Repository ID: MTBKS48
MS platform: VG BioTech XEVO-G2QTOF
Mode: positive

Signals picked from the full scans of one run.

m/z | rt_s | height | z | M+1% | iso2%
182.987 | 863 | 8.7e2 | 1 | 13 | -
143.961 | 863 | 4.0e2 | 1 | 19 | -
182.982 | 864 | 6.0e2 | - | - | -
159.967 | 864 | 4.4e2 | 1 | 20 | -
184.986 | 864 | 4.3e2 | - | - | -
118.943 | 864 | 5.4e2 | 1 | 6 | -
182.986 | 865 | 8.7e2 | - | - | -
143.959 | 866 | 4.5e2 | - | - | -
163.941 | 866 | 8.5e2 | - | - | -
130.964 | 866 | 4.2e2 | - | - | -
142.961 | 867 | 3.6e2 | - | - | -
159.968 | 868 | 5.5e2 | - | - | -
117.934 | 868 | 4.2e2 | - | - | -
143.959 | 869 | 4.5e2 | - | - | -
118.942 | 870 | 5.3e2 | - | - | -
145.929 | 871 | 3.7e2 | - | - | -
163.941 | 871 | 5.8e2 | - | - | -
163.938 | 871 | 4.0e2 | - | - | -
159.968 | 872 | 4.1e2 | - | - | -
163.945 | 874 | 3.9e2 | - | - | -
281.053 | 874 | 3.9e2 | - | - | -
130.968 | 874 | 5.4e2 | - | - | -
159.970 | 874 | 4.0e2 | - | - | -
184.988 | 874 | 4.4e2 | - | - | -
130.966 | 876 | 7.9e2 | - | - | -
163.940 | 876 | 7.5e2 | - | - | -
135.947 | 877 | 7.0e2 | - | - | -
159.968 | 877 | 6.0e2 | - | - | -
143.963 | 878 | 4.1e2 | - | - | -
139.963 | 878 | 3.8e2 | - | - | -
163.941 | 879 | 8.6e2 | - | - | -
145.930 | 880 | 3.9e2 | - | - | -
97.969 | 880 | 3.4e2 | - | - | -
130.969 | 880 | 4.5e2 | - | - | -
143.958 | 880 | 3.6e2 | - | - | -
118.943 | 881 | 4.1e2 | - | - | -
159.965 | 881 | 3.6e2 | - | - | -
159.968 | 882 | 4.5e2 | - | - | -
143.960 | 882 | 4.2e2 | - | - | -
128.949 | 882 | 7.1e2 | - | - | -
184.986 | 882 | 3.9e2 | - | - | -
163.938 | 883 | 5.5e2 | 1 | 16 | -
159.970 | 884 | 4.2e2 | - | - | -
117.934 | 884 | 3.6e2 | - | - | -
145.930 | 885 | 3.8e2 | - | - | -
184.987 | 886 | 3.6e2 | - | - | -
143.959 | 886 | 5.0e2 | - | - | -
139.963 | 886 | 3.4e2 | - | - | -
159.971 | 887 | 3.5e2 | - | - | -
135.945 | 888 | 9.4e2 | - | - | -
118.943 | 888 | 4.7e2 | - | - | -
145.931 | 888 | 3.8e2 | - | - | -
159.966 | 889 | 5.2e2 | - | - | -
184.986 | 889 | 3.5e2 | - | - | -
145.929 | 890 | 3.8e2 | - | - | -
182.983 | 891 | 6.3e2 | - | - | -
145.931 | 891 | 3.5e2 | - | - | -
159.968 | 892 | 4.8e2 | - | - | -
145.932 | 893 | 3.4e2 | - | - | -
145.928 | 894 | 3.4e2 | - | - | -
182.985 | 895 | 8.3e2 | - | - | -
182.960 | 895 | 3.4e2 | - | - | -
184.987 | 895 | 3.9e2 | - | - | -
281.048 | 897 | 3.5e2 | - | - | -
142.962 | 897 | 3.8e2 | - | - | -
182.983 | 897 | 7.8e2 | 1 | 12 | -
159.969 | 898 | 6.4e2 | - | - | -
184.984 | 899 | 5.0e2 | - | - | -
